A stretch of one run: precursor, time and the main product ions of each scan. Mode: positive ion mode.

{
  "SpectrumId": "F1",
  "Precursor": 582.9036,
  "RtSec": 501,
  "peaks": [[582.9044, 100], [581.3884, 1], [564.3726, 1], [505.3280, 1], [503.3537, 1], [447.2956, 2], [445.3133, 2], [429.2847, 2], [371.2402, 3], [370.2640, 1], [369.2598, 1], [312.2191, 1], [311.2235, 1], [255.1576, 2], [174.1591, 1], [173.1550, 4], [117.0919, 1], [115.1103, 2]]
}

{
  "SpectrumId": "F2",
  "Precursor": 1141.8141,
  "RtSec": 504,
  "peaks": [[1141.8145, 100], [1138.8622, 2], [1137.8613, 4], [685.4358, 2], [645.5375, 2], [589.4093, 3], [533.3678, 3], [527.2015, 2], [481.3578, 2], [479.3629, 4], [339.2462, 2], [309.2507, 2], [304.1693, 2], [239.2419, 2], [231.1979, 2], [227.1255, 2], [173.1522, 6], [117.0916, 2]]
}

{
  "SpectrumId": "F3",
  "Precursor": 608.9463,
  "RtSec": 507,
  "peaks": [[606.4371, 78], [447.3074, 46], [313.1996, 49], [263.2556, 54], [262.2502, 46], [250.2506, 45], [231.1954, 98], [183.0993, 56], [173.1547, 69], [149.0954, 72], [147.0888, 51], [125.0991, 71], [121.0671, 47], [117.0916, 61], [115.1125, 57], [107.0862, 100], [101.0681, 66], [99.0469, 53]]
}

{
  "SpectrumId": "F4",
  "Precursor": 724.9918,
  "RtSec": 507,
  "peaks": [[722.4797, 45], [721.5012, 53], [704.9799, 53], [704.4744, 93], [605.3419, 52], [481.2575, 48], [475.2930, 61], [399.2330, 43], [361.2436, 43], [341.1969, 57], [261.1740, 53], [233.1816, 52], [227.2024, 69], [227.1265, 44], [203.1271, 76], [175.1354, 60], [117.0921, 50], [87.0442, 100]]
}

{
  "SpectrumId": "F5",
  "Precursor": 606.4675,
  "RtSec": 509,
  "peaks": [[603.4048, 14], [563.3766, 15], [445.3094, 12], [429.2816, 30], [371.2415, 18], [369.2570, 13], [311.2204, 13], [289.2405, 13], [262.2530, 15], [233.1752, 16], [231.1962, 22], [209.0817, 18], [175.1321, 16], [174.1557, 26], [173.1539, 100], [117.0912, 40], [115.1122, 40], [115.0751, 12]]
}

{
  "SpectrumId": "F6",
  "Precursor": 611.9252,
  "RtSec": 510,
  "peaks": [[611.9249, 100], [563.3783, 1], [543.3768, 1], [485.3455, 1], [447.2944, 1], [430.2867, 1], [429.2822, 2], [388.2797, 1], [387.2742, 1], [371.2422, 1], [369.2636, 1], [313.1964, 1], [311.2222, 2], [283.2606, 1], [231.1936, 2], [174.1573, 2], [173.1534, 4], [115.1119, 2]]
}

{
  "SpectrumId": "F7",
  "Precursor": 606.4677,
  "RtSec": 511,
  "peaks": [[563.3748, 10], [505.3365, 11], [487.3252, 19], [485.3359, 12], [445.3130, 12], [429.2835, 15], [427.3047, 16], [371.2399, 15], [369.2600, 10], [311.2209, 18], [289.2379, 10], [233.1766, 15], [231.1955, 26], [175.1314, 12], [174.1590, 13], [173.1536, 100], [117.0911, 38], [115.1120, 41]]
}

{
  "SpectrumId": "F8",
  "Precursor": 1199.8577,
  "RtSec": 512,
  "peaks": [[1199.8575, 100], [1197.7533, 3], [1196.9070, 4], [1195.8971, 5], [619.4725, 4], [617.4316, 2], [544.7485, 2], [541.3283, 2], [324.1810, 2], [313.2738, 2], [291.2134, 4], [231.2010, 3], [173.1539, 10], [149.0979, 2], [117.0960, 4], [115.1140, 3], [107.0619, 2], [99.0793, 3]]
}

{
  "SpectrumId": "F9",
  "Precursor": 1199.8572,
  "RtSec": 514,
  "peaks": [[1199.8541, 100], [1197.8536, 5], [1194.8732, 5], [1115.5624, 4], [689.4764, 4], [647.4388, 4], [573.4033, 5], [546.3488, 5], [459.3284, 5], [411.3392, 5], [291.2123, 5], [232.2010, 4], [231.1909, 8], [216.1064, 7], [205.0851, 4], [177.1068, 4], [175.1307, 7], [173.1550, 7]]
}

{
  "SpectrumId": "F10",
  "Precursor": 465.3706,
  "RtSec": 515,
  "peaks": [[465.3702, 100], [463.2754, 6], [463.2399, 7], [462.3360, 15], [448.3455, 8], [419.2273, 6], [283.2047, 9], [279.1509, 8], [270.3116, 8], [209.0999, 7], [207.1004, 8], [179.1879, 10], [163.0769, 10], [148.0177, 7], [146.1050, 8], [140.9637, 8], [128.9550, 7], [107.0892, 7]]
}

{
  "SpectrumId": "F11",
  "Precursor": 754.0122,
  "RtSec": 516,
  "peaks": [[751.5044, 61], [707.4464, 39], [501.2792, 80], [477.2988, 42], [457.2822, 42], [341.1883, 44], [339.2867, 38], [309.2228, 38], [307.2045, 40], [246.1102, 40], [233.1732, 55], [203.1265, 72], [167.0631, 38], [165.1356, 42], [133.0883, 57], [123.0458, 38], [117.0904, 90], [87.0430, 100]]
}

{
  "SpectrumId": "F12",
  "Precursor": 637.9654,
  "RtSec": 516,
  "peaks": [[636.4562, 45], [635.4409, 46], [621.4238, 43], [563.3777, 39], [389.2551, 26], [371.2396, 39], [331.2062, 27], [317.1759, 27], [309.2793, 29], [233.1743, 37], [232.1926, 26], [231.1996, 29], [174.1572, 73], [173.1536, 100], [167.1067, 26], [117.0916, 48], [115.1108, 75], [115.0772, 29]]
}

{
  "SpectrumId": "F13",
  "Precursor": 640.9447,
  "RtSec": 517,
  "peaks": [[640.9443, 100], [639.3448, 2], [621.4115, 2], [561.3995, 2], [505.3345, 2], [447.2856, 2], [429.2826, 2], [387.2753, 2], [371.2397, 4], [369.2714, 2], [361.2026, 2], [313.2070, 2], [233.1118, 1], [231.1901, 2], [173.1543, 5], [149.0953, 1], [117.0920, 2], [115.1137, 3]]
}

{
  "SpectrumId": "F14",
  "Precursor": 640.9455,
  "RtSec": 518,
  "peaks": [[640.9457, 100], [638.4510, 1], [601.4238, 1], [563.3678, 1], [503.3623, 1], [487.3219, 1], [486.3479, 1], [445.3122, 1], [430.2888, 1], [429.2776, 2], [427.3052, 2], [371.2397, 2], [369.2627, 1], [311.2196, 1], [231.1973, 2], [173.1541, 6], [117.0893, 2], [115.1115, 1]]
}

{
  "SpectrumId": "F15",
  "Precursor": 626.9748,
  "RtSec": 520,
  "peaks": [[625.4728, 21], [625.4402, 18], [619.4346, 14], [561.3960, 18], [485.3413, 26], [445.3134, 15], [429.2850, 34], [427.3025, 26], [369.2596, 36], [311.2149, 22], [291.2189, 20], [233.1732, 15], [231.1960, 21], [175.1331, 26], [174.1569, 22], [173.1538, 100], [117.0908, 59], [115.1116, 33]]
}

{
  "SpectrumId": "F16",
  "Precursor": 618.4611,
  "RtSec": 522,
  "peaks": [[558.0150, 49], [540.0044, 100], [478.9693, 21], [477.9952, 21], [475.9913, 38], [455.9884, 27], [415.9666, 22], [393.9680, 60], [378.2558, 22], [335.1790, 33], [333.1667, 36], [317.1762, 40], [291.1696, 26], [290.9243, 22], [208.9673, 26], [163.1455, 24], [147.1160, 26], [124.0874, 32]]
}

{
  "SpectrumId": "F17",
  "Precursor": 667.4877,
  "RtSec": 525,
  "peaks": [[667.4937, 44], [665.4951, 46], [665.4350, 41], [664.4637, 31], [429.2778, 54], [385.2285, 47], [377.2349, 31], [371.2397, 66], [369.2630, 76], [311.2167, 39], [310.2789, 40], [309.2773, 42], [221.1546, 29], [174.1545, 30], [173.1547, 100], [173.1302, 29], [117.0905, 33], [115.1100, 40]]
}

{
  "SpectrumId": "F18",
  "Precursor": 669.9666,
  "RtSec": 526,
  "peaks": [[669.9659, 100], [621.4177, 2], [619.4448, 1], [505.3388, 2], [430.2840, 1], [429.2776, 2], [417.2238, 2], [415.2075, 1], [411.3602, 4], [371.2399, 2], [369.2625, 3], [311.2198, 4], [231.1959, 2], [174.1559, 2], [173.1541, 5], [153.0909, 1], [117.0889, 2], [115.1116, 2]]
}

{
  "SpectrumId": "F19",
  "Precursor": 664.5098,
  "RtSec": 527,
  "peaks": [[662.5432, 31], [662.4745, 34], [661.5319, 33], [661.4765, 29], [661.4371, 24], [429.2877, 43], [385.2409, 20], [371.2386, 27], [369.2594, 23], [311.2206, 21], [309.2806, 25], [283.2648, 33], [233.1743, 49], [231.1942, 38], [175.1320, 33], [173.1547, 100], [117.0901, 63], [115.1119, 89]]
}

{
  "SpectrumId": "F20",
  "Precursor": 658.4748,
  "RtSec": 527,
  "peaks": [[656.4543, 15], [655.4600, 20], [505.3834, 14], [485.3400, 17], [429.2844, 33], [427.3151, 18], [403.2433, 18], [401.2330, 24], [400.2155, 13], [371.2419, 14], [369.2615, 20], [311.2188, 16], [231.1943, 19], [175.1323, 33], [173.1537, 100], [118.0927, 18], [117.0934, 30], [115.1143, 19]]
}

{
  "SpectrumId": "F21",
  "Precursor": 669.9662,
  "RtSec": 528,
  "peaks": [[669.9660, 100], [601.4278, 1], [543.3860, 1], [487.3249, 2], [485.3435, 1], [429.2828, 2], [427.3051, 1], [417.2277, 1], [413.2663, 1], [387.2690, 1], [371.2411, 2], [369.2602, 2], [313.1997, 1], [231.1942, 2], [174.1581, 1], [173.1537, 4], [115.1124, 3]]
}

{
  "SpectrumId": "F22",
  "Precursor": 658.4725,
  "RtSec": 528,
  "peaks": [[543.3857, 24], [429.2828, 37], [427.3100, 26], [401.2291, 35], [387.2692, 19], [371.2399, 39], [369.2608, 29], [311.2169, 31], [307.2663, 24], [255.1516, 19], [233.1759, 18], [231.1986, 18], [175.1337, 31], [174.1583, 22], [173.1532, 100], [124.0854, 22], [117.0908, 42], [115.1103, 22]]
}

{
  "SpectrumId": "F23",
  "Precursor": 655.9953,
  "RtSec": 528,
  "peaks": [[545.3666, 13], [445.3103, 14], [429.2787, 22], [403.2440, 15], [401.2336, 24], [399.2125, 33], [371.2413, 16], [369.2676, 32], [311.2223, 25], [307.2628, 15], [255.1569, 18], [233.1727, 25], [231.1944, 30], [175.1327, 18], [174.1546, 15], [173.1543, 100], [117.0902, 58], [115.1120, 28]]
}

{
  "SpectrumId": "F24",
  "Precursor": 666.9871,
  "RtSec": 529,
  "peaks": [[487.3241, 6], [485.3438, 9], [445.3132, 7], [429.2821, 22], [427.3013, 7], [387.2718, 8], [371.2407, 16], [369.2606, 14], [313.2013, 7], [311.2191, 14], [289.2353, 8], [233.1767, 14], [231.1958, 23], [175.1332, 8], [174.1591, 7], [173.1538, 100], [117.0902, 25], [115.1112, 39]]
}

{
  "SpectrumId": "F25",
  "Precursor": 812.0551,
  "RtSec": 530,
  "peaks": [[812.0621, 17], [809.5784, 13], [808.6892, 10], [791.5305, 10], [650.4180, 14], [569.4034, 12], [454.3144, 11], [418.2510, 11], [291.2070, 11], [284.2636, 28], [283.2647, 100], [261.1679, 16], [204.1335, 18], [203.1272, 49], [200.1266, 10], [191.0676, 17], [117.0943, 20], [87.0447, 64]]
}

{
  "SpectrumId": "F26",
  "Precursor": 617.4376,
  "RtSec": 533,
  "peaks": [[617.4399, 100], [615.5785, 49], [615.5280, 16], [615.4620, 35], [615.4220, 33], [477.9801, 8], [469.3317, 9], [411.3605, 21], [393.9635, 13], [361.2371, 10], [345.2007, 17], [336.1824, 9], [333.1676, 11], [317.1727, 8], [308.1034, 7], [264.1656, 12], [223.0958, 7], [199.1505, 8]]
}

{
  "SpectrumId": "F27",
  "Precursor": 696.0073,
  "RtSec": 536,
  "peaks": [[545.3693, 14], [487.3254, 19], [429.2833, 30], [427.3047, 16], [387.2650, 16], [371.2424, 28], [369.2606, 24], [347.2831, 18], [313.2010, 15], [309.2794, 14], [255.1555, 16], [233.1759, 24], [232.1999, 15], [231.1951, 32], [174.1577, 33], [173.1542, 100], [117.0905, 38], [115.1110, 43]]
}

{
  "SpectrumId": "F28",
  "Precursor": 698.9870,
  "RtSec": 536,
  "peaks": [[698.9878, 100], [697.4609, 1], [487.3240, 1], [429.2814, 2], [427.3033, 1], [417.2255, 1], [387.2658, 1], [371.2421, 2], [369.2617, 1], [313.2000, 1], [255.1553, 1], [231.1969, 3], [214.1585, 1], [185.1354, 1], [174.1566, 1], [173.1533, 8], [117.0899, 2], [115.1113, 3]]
}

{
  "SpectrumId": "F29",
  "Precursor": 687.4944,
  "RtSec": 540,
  "peaks": [[687.5031, 23], [685.4990, 37], [601.4225, 17], [487.3291, 16], [429.2732, 30], [401.2303, 47], [371.2393, 26], [369.2589, 25], [361.2378, 12], [311.2197, 21], [233.1748, 19], [231.1921, 25], [175.1325, 33], [174.1567, 19], [173.1538, 100], [117.0915, 30], [115.1115, 34], [115.0754, 14]]
}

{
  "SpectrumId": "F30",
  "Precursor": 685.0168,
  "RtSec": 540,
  "peaks": [[683.4894, 24], [619.4351, 10], [445.3151, 11], [429.2704, 19], [404.2071, 10], [403.2061, 11], [402.2341, 26], [401.2284, 100], [399.2156, 10], [371.2408, 15], [369.2550, 9], [291.2154, 11], [233.1745, 15], [231.1947, 11], [175.1330, 9], [173.1546, 68], [117.0910, 41], [115.1115, 41]]
}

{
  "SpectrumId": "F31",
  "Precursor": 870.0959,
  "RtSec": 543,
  "peaks": [[870.1039, 17], [867.5978, 35], [866.6689, 21], [757.5161, 11], [745.3754, 11], [533.3284, 15], [487.3487, 12], [417.2448, 22], [319.2086, 13], [261.1714, 20], [258.1633, 14], [255.1604, 10], [233.1757, 19], [229.1413, 11], [203.1275, 39], [173.1614, 12], [117.0897, 31], [87.0434, 100]]
}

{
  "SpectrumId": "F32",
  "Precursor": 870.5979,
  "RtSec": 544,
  "peaks": [[868.6236, 40], [823.5586, 33], [587.3596, 33], [545.4251, 34], [475.2845, 45], [399.2369, 37], [349.2555, 38], [319.2092, 36], [283.2663, 36], [261.1712, 71], [233.1767, 32], [204.1342, 37], [203.1281, 99], [200.1196, 29], [175.1301, 31], [145.0884, 29], [117.0908, 74], [87.0441, 100]]
}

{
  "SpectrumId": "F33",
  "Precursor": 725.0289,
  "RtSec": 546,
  "peaks": [[679.4668, 13], [545.3689, 11], [543.3860, 12], [429.2806, 23], [427.3035, 13], [387.2763, 12], [371.2428, 17], [311.2196, 11], [289.2370, 22], [233.1751, 14], [231.1957, 51], [214.1574, 13], [185.1346, 14], [175.1314, 21], [174.1579, 30], [173.1539, 100], [117.0913, 20], [115.1117, 42]]
}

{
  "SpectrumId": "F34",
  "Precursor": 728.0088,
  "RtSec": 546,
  "peaks": [[728.0078, 100], [725.8331, 2], [725.5880, 6], [725.5017, 2], [725.1682, 3], [724.8323, 2], [487.3300, 1], [469.2909, 1], [445.3102, 2], [429.2833, 2], [369.2606, 1], [311.2222, 1], [231.1951, 3], [185.1346, 1], [174.1563, 2], [173.1539, 8], [117.0905, 2], [115.1122, 4]]
}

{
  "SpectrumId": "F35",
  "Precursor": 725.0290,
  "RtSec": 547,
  "peaks": [[487.3262, 10], [485.3453, 11], [429.2806, 25], [427.2997, 10], [387.2710, 9], [371.2417, 17], [369.2612, 16], [311.2206, 10], [289.2379, 15], [233.1758, 16], [231.1963, 33], [214.1540, 14], [185.1332, 14], [175.1339, 10], [174.1581, 13], [173.1543, 100], [117.0912, 27], [115.1115, 54]]
}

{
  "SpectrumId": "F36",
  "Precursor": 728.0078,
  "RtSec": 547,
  "peaks": [[728.0084, 100], [725.8310, 1], [725.5883, 2], [725.5093, 1], [725.1688, 1], [724.8354, 1], [543.3841, 1], [487.3241, 1], [485.3475, 1], [429.2806, 2], [371.2410, 1], [369.2647, 1], [231.1962, 2], [214.1541, 1], [185.1355, 1], [173.1541, 6], [117.0915, 1], [115.1116, 3]]
}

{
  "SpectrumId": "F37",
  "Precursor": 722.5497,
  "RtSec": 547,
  "peaks": [[487.3241, 8], [445.3095, 12], [429.2828, 12], [387.2735, 8], [371.2410, 11], [369.2630, 12], [313.1993, 7], [311.2201, 11], [289.2367, 11], [284.2673, 7], [283.2631, 25], [233.1736, 18], [231.1964, 24], [175.1337, 19], [173.1538, 100], [117.0904, 28], [115.1120, 42], [115.0744, 7]]
}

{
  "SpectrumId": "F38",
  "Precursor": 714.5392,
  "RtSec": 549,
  "peaks": [[711.5657, 13], [645.4474, 22], [601.4293, 15], [503.3578, 16], [487.3259, 20], [485.3495, 14], [429.2821, 26], [427.3022, 20], [387.2705, 15], [371.2418, 17], [369.2617, 24], [255.1545, 15], [233.1747, 17], [231.1967, 22], [174.1569, 14], [173.1538, 100], [117.0906, 44], [115.1126, 65]]
}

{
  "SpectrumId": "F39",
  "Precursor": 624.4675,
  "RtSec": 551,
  "peaks": [[624.4685, 10], [622.0280, 100], [621.4912, 6], [558.0242, 6], [541.0074, 7], [540.0093, 10], [478.9886, 7], [477.9886, 8], [396.3727, 8], [395.3709, 16], [393.9692, 9], [367.2255, 13], [344.1983, 5], [343.2263, 11], [211.0952, 69], [151.1134, 6], [147.1207, 5], [133.1006, 5]]
}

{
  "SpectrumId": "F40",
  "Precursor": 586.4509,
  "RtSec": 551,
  "peaks": [[584.3922, 6], [583.3814, 5], [520.4161, 5], [329.2118, 8], [317.1783, 5], [305.1738, 21], [303.1939, 6], [302.1814, 19], [301.1791, 100], [295.9086, 6], [285.1456, 5], [275.1279, 5], [267.2384, 5], [253.2123, 5], [233.1094, 5], [227.1401, 6], [161.1021, 5], [149.1394, 5]]
}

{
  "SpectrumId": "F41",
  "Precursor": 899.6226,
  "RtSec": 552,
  "peaks": [[897.6578, 64], [897.1331, 31], [896.6499, 31], [765.5016, 31], [457.2785, 25], [417.2449, 42], [399.2393, 25], [341.1919, 37], [319.2097, 24], [291.2161, 24], [261.1690, 31], [233.1779, 40], [204.1312, 26], [203.1286, 35], [175.1366, 29], [117.0932, 60], [99.0837, 25], [87.0434, 100]]
}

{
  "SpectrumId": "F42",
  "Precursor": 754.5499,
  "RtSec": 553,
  "peaks": [[752.6063, 73], [751.6041, 100], [735.5458, 8], [497.3247, 11], [471.2922, 10], [469.2917, 15], [429.2786, 16], [371.2420, 10], [289.2357, 8], [233.1721, 12], [231.1987, 9], [228.2051, 8], [227.1986, 21], [217.1144, 10], [173.1540, 35], [157.1279, 11], [117.0912, 27], [115.1097, 14]]
}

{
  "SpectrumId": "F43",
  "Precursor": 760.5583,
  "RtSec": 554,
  "peaks": [[759.0306, 10], [758.5284, 24], [758.0350, 30], [757.5322, 84], [757.0306, 100], [756.5294, 12], [503.2971, 6], [501.2800, 7], [403.2473, 6], [369.2635, 6], [283.2641, 15], [255.1523, 8], [231.1939, 7], [175.1348, 10], [173.1541, 17], [117.0895, 12], [115.1102, 10], [101.0696, 12]]
}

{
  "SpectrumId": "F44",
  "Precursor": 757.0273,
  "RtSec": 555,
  "peaks": [[757.0292, 100], [754.6055, 2], [754.5330, 2], [753.6098, 2], [661.4484, 2], [601.4208, 2], [543.3849, 3], [487.3259, 2], [485.3457, 2], [429.2852, 3], [371.2407, 4], [369.2588, 2], [233.1756, 2], [231.1958, 4], [214.1564, 2], [174.1580, 3], [173.1535, 10], [115.1123, 4]]
}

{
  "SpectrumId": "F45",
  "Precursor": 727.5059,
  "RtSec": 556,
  "peaks": [[727.5079, 77], [725.5870, 100], [725.5065, 33], [725.1705, 40], [724.8332, 37], [724.5750, 19], [659.4652, 16], [471.2930, 13], [469.2857, 11], [445.2574, 11], [417.2205, 17], [345.2388, 9], [291.2301, 10], [267.1156, 10], [261.1471, 12], [191.1063, 12], [175.1475, 15], [173.1499, 10]]
}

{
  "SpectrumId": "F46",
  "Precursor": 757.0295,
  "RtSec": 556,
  "peaks": [[757.0289, 100], [753.6080, 1], [737.4950, 1], [487.3256, 1], [445.3161, 1], [429.2813, 2], [371.2395, 2], [369.2614, 2], [347.2800, 1], [289.2370, 2], [233.1751, 1], [231.1961, 4], [214.1582, 2], [175.1330, 2], [173.1531, 9], [117.0913, 2], [116.1144, 1], [115.1115, 5]]
}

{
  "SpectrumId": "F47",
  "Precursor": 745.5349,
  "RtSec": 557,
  "peaks": [[743.5390, 16], [742.5435, 15], [717.5153, 11], [485.3426, 10], [485.2933, 9], [445.3116, 12], [429.2815, 12], [427.2996, 10], [371.2441, 11], [369.2577, 10], [310.2804, 28], [309.2781, 100], [233.1765, 17], [232.1957, 9], [231.1967, 15], [175.1323, 12], [173.1535, 70], [115.1119, 20]]
}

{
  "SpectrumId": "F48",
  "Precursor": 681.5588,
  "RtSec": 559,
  "peaks": [[681.5641, 100], [679.5504, 5], [679.4105, 7], [678.4244, 7], [670.4467, 5], [554.3743, 5], [429.2823, 5], [401.2304, 44], [399.2142, 6], [361.2368, 16], [297.1697, 5], [279.1564, 7], [233.1211, 5], [223.1322, 8], [209.1169, 9], [187.1109, 5], [133.1001, 8], [117.0932, 5]]
}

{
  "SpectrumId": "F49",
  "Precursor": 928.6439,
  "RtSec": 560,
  "peaks": [[928.6490, 83], [926.6781, 27], [926.6332, 52], [925.7007, 37], [765.4980, 27], [621.4451, 27], [475.2879, 25], [401.2289, 26], [341.1969, 37], [261.1692, 42], [231.1953, 44], [215.1627, 26], [203.1284, 74], [200.1211, 27], [175.1302, 26], [173.1535, 29], [117.0937, 46], [87.0446, 100]]
}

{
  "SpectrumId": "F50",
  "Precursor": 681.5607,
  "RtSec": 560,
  "peaks": [[681.5610, 100], [679.5416, 10], [679.5042, 5], [679.4465, 7], [678.4156, 5], [661.9387, 3], [467.3090, 5], [427.2611, 3], [401.2297, 9], [399.2188, 3], [361.2380, 6], [284.2623, 5], [283.2636, 3], [249.1501, 5], [179.1026, 3], [170.0377, 3], [167.0992, 4], [125.0591, 4]]
}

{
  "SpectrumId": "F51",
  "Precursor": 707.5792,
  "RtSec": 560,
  "peaks": [[707.5772, 100], [705.5252, 6], [705.4604, 8], [704.5265, 7], [704.4681, 5], [453.2964, 6], [423.2714, 4], [419.2574, 4], [401.2345, 7], [311.2845, 4], [310.2828, 6], [309.2775, 5], [286.2594, 4], [283.2642, 4], [279.1624, 4], [269.2506, 4], [228.2061, 5], [227.2013, 22]]
}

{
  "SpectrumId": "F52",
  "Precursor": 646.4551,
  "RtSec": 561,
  "peaks": [[644.4697, 38], [643.5906, 47], [612.4030, 35], [554.3574, 28], [505.3318, 47], [429.2818, 33], [389.2458, 28], [387.2478, 28], [364.2211, 30], [361.2343, 100], [361.1994, 56], [360.2348, 30], [335.1776, 38], [255.1519, 40], [233.1782, 33], [231.1613, 38], [175.1344, 55], [117.0893, 38]]
}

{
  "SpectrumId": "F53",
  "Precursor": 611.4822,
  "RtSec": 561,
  "peaks": [[611.4847, 100], [591.5218, 5], [588.4116, 6], [357.2274, 6], [355.2204, 8], [331.2251, 8], [329.2010, 11], [328.1962, 7], [327.1905, 23], [284.2692, 6], [283.2604, 7], [256.2302, 5], [255.2333, 12], [227.2059, 7], [217.1292, 5], [175.1379, 6], [165.0924, 5], [133.0992, 6]]
}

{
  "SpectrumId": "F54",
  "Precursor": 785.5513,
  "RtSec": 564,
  "peaks": [[785.5486, 100], [783.6323, 5], [783.5704, 6], [783.5371, 8], [783.3828, 5], [783.2185, 4], [782.5900, 5], [505.3149, 5], [501.2839, 9], [427.3064, 5], [369.2628, 4], [331.2058, 4], [311.2189, 5], [281.2485, 5], [231.1939, 6], [173.1527, 15], [117.0922, 7], [115.1110, 8]]
}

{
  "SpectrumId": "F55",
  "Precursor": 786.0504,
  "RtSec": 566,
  "peaks": [[786.0516, 100], [783.5821, 4], [543.3849, 3], [501.2832, 2], [487.3267, 2], [485.3495, 2], [427.3041, 2], [387.2642, 2], [371.2404, 2], [369.2611, 3], [313.1989, 2], [231.1957, 4], [214.1557, 2], [175.1327, 2], [174.1582, 3], [173.1555, 13], [117.0925, 3], [115.1118, 6]]
}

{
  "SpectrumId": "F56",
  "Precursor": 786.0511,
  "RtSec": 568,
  "peaks": [[786.0508, 100], [783.5829, 2], [619.4359, 1], [487.3280, 1], [485.3438, 1], [429.2824, 3], [427.3048, 2], [369.2636, 1], [289.2379, 1], [255.1550, 1], [243.1770, 1], [231.1942, 3], [185.1352, 2], [175.1355, 1], [174.1590, 1], [173.1545, 10], [117.0929, 2], [115.1120, 4]]
}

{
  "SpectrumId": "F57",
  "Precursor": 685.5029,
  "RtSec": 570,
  "peaks": [[685.5010, 36], [683.5644, 12], [682.5702, 16], [681.5604, 4], [429.2613, 6], [427.2736, 4], [403.2442, 20], [402.2334, 33], [401.2303, 100], [377.2339, 6], [311.2962, 4]]
}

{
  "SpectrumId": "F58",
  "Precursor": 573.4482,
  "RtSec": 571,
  "peaks": [[573.4471, 48], [571.4247, 7], [411.3523, 8], [317.8799, 8], [292.1966, 14], [291.1906, 53], [269.2456, 12], [264.1613, 11], [263.2182, 8], [263.1601, 16], [261.1492, 18], [251.1255, 20], [235.1299, 13], [234.1207, 27], [233.1151, 100], [227.1996, 37], [151.1157, 7], [125.0806, 7]]
}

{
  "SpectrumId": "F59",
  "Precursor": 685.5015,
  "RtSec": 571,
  "peaks": [[685.4994, 58], [683.5612, 20], [682.5655, 58], [681.5558, 16], [428.2666, 9], [404.2549, 20], [403.2443, 52], [402.2343, 39], [401.2294, 100], [399.2174, 9], [377.2288, 13], [375.2152, 13], [346.2118, 11], [333.2033, 12], [319.1891, 9], [297.2390, 8], [233.1594, 10], [191.1065, 10]]
}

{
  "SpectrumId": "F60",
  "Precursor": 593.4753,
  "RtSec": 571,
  "peaks": [[593.4811, 100], [591.4901, 25], [591.4560, 21], [411.3604, 15], [355.2809, 10], [334.2092, 11], [331.1889, 15], [311.2004, 18], [283.1717, 13], [253.2280, 11], [249.1313, 10], [235.1281, 12], [229.1583, 15], [219.1411, 10], [217.1029, 11], [181.0696, 11], [149.1028, 10], [147.1203, 10]]
}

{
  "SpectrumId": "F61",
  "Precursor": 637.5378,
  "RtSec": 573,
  "peaks": [[637.5378, 100], [635.9560, 3], [635.5180, 13], [634.4796, 5], [379.2914, 3], [369.2411, 3], [357.2168, 3], [355.1797, 3], [320.2492, 3], [301.2249, 3], [284.2637, 5], [283.2641, 11], [255.2378, 4], [233.1277, 3], [225.0889, 3], [191.1397, 3], [181.1212, 3], [151.1158, 3]]
}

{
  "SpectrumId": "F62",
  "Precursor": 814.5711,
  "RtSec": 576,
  "peaks": [[814.5715, 100], [812.6026, 2], [811.6136, 4], [619.4355, 2], [617.4219, 3], [429.2805, 4], [371.2448, 5], [369.2622, 2], [255.1576, 2], [243.1775, 2], [232.1989, 4], [231.1955, 5], [214.1597, 3], [174.1574, 5], [173.1570, 12], [117.0939, 2], [115.1136, 5], [99.0794, 2]]
}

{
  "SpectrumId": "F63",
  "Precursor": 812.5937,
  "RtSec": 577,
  "peaks": [[810.6237, 13], [810.5794, 12], [543.3846, 12], [487.3295, 11], [429.2837, 20], [371.2418, 28], [347.2734, 13], [255.1557, 13], [247.1913, 12], [233.1758, 27], [232.2004, 12], [231.1966, 52], [185.1351, 18], [174.1585, 15], [173.1538, 100], [117.0902, 15], [116.1176, 12], [115.1112, 39]]
}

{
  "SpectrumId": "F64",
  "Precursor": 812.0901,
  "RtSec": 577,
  "peaks": [[601.4412, 12], [487.3247, 18], [429.2775, 28], [427.3038, 16], [369.2615, 19], [347.2810, 15], [311.2174, 23], [289.2384, 22], [255.1597, 18], [233.1748, 20], [231.1952, 60], [214.1581, 16], [185.1345, 15], [175.1343, 14], [174.1552, 20], [173.1547, 100], [117.0910, 33], [115.1111, 32]]
}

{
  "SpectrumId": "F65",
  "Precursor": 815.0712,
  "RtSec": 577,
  "peaks": [[815.0702, 100], [812.6218, 3], [812.5675, 2], [811.5976, 4], [487.3219, 3], [430.2792, 3], [429.2812, 3], [371.2392, 4], [311.2218, 3], [255.1535, 2], [243.1741, 2], [231.1937, 5], [214.1587, 3], [185.1362, 4], [174.1553, 5], [173.1533, 15], [117.0917, 5], [115.1110, 2]]
}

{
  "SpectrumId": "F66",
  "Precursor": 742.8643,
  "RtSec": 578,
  "peaks": [[740.5448, 48], [739.5453, 39], [621.4241, 47], [459.2720, 39], [447.3008, 40], [431.2756, 38], [429.2783, 47], [408.7888, 43], [369.2550, 66], [319.1908, 37], [311.2207, 45], [309.2756, 36], [281.2463, 40], [233.1742, 41], [174.1583, 55], [173.1544, 100], [115.1122, 58], [87.0454, 55]]
}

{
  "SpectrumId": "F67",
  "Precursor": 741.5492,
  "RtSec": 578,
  "peaks": [[741.5401, 45], [739.5942, 86], [717.5125, 34], [574.4588, 36], [445.3141, 36], [408.2798, 33], [289.2380, 34], [272.1971, 33], [255.2328, 36], [231.1965, 86], [176.1370, 37], [175.1329, 41], [173.1553, 100], [159.1339, 34], [117.0908, 77], [115.1106, 55], [115.0750, 34], [101.0955, 34]]
}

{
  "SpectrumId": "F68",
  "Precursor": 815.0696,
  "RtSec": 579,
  "peaks": [[815.0694, 100], [796.5369, 2], [561.3945, 2], [529.3403, 2], [487.3223, 3], [445.3063, 2], [429.2814, 4], [427.2992, 2], [387.2670, 2], [371.2396, 4], [289.2375, 2], [243.1785, 3], [233.1714, 3], [231.1956, 4], [173.1535, 16], [159.1376, 2], [117.0922, 2], [115.1126, 7]]
}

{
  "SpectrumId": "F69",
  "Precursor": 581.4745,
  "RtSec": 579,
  "peaks": [[581.4729, 100], [579.5059, 9], [544.9990, 6], [513.3522, 5], [379.2170, 6], [371.1514, 5], [354.2640, 5], [317.2053, 6], [266.1694, 6], [255.2397, 6], [195.9684, 8], [175.0982, 6], [151.1131, 7], [138.1009, 7], [133.1037, 6], [125.0946, 5], [117.0969, 6], [107.0803, 6]]
}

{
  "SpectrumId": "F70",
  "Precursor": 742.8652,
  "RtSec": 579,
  "peaks": [[739.5964, 22], [739.5399, 29], [487.3221, 28], [445.3092, 21], [429.2717, 21], [417.2281, 16], [371.2408, 28], [311.2954, 29], [309.2709, 18], [243.1746, 18], [233.1746, 34], [232.1993, 17], [231.1972, 38], [214.1521, 19], [175.1316, 22], [173.1532, 100], [117.0937, 38], [115.1114, 28]]
}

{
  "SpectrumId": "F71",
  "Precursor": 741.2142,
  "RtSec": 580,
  "peaks": [[739.6053, 70], [738.5247, 34], [737.5529, 31], [719.0104, 28], [430.2690, 30], [429.2798, 31], [428.2866, 33], [427.3146, 24], [408.2877, 27], [371.2430, 27], [311.2231, 26], [305.2435, 27], [283.2661, 25], [233.1747, 62], [231.1952, 47], [173.1535, 100], [117.0922, 64], [115.1129, 60]]
}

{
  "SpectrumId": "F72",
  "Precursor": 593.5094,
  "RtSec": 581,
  "peaks": [[593.5100, 100], [591.4915, 5], [591.4514, 8], [590.4882, 5], [439.2711, 6], [429.7822, 5], [368.9612, 6], [331.9489, 5], [327.3405, 5], [283.2691, 9], [246.1573, 5], [231.0918, 7], [227.2003, 7], [219.0999, 5], [216.9915, 6], [163.1305, 5], [149.0956, 5], [121.1035, 5]]
}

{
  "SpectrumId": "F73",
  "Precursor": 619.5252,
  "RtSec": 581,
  "peaks": [[619.5261, 100], [617.4771, 22], [540.0042, 15], [415.9697, 6], [393.9710, 6], [359.2444, 5], [347.2150, 4], [337.0897, 5], [309.2932, 5], [305.1736, 10], [211.0951, 4], [209.1156, 5], [209.0791, 11], [207.9843, 4], [177.0936, 4], [140.1093, 4], [123.0437, 6], [97.0657, 4]]
}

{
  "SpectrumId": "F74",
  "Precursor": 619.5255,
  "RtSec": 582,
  "peaks": [[619.5270, 100], [617.4578, 19], [559.0132, 7], [558.0140, 8], [540.0065, 28], [486.1157, 7], [477.9916, 16], [476.9998, 10], [413.9771, 7], [393.9696, 7], [351.9560, 8], [347.2146, 8], [309.2819, 9], [305.1731, 8], [209.0793, 18], [195.0619, 11], [170.1042, 7], [142.0063, 8]]
}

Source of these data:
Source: Homo sapiens
Mass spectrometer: maXis
Preparation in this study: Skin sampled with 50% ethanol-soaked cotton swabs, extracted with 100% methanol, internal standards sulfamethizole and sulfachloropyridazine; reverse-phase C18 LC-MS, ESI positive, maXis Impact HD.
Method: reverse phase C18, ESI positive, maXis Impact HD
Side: Right
Time: lab visit
Clinical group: transplant recipients, chronic illness
Material: hand skin swab
Extract: methanol 100%
Treatment: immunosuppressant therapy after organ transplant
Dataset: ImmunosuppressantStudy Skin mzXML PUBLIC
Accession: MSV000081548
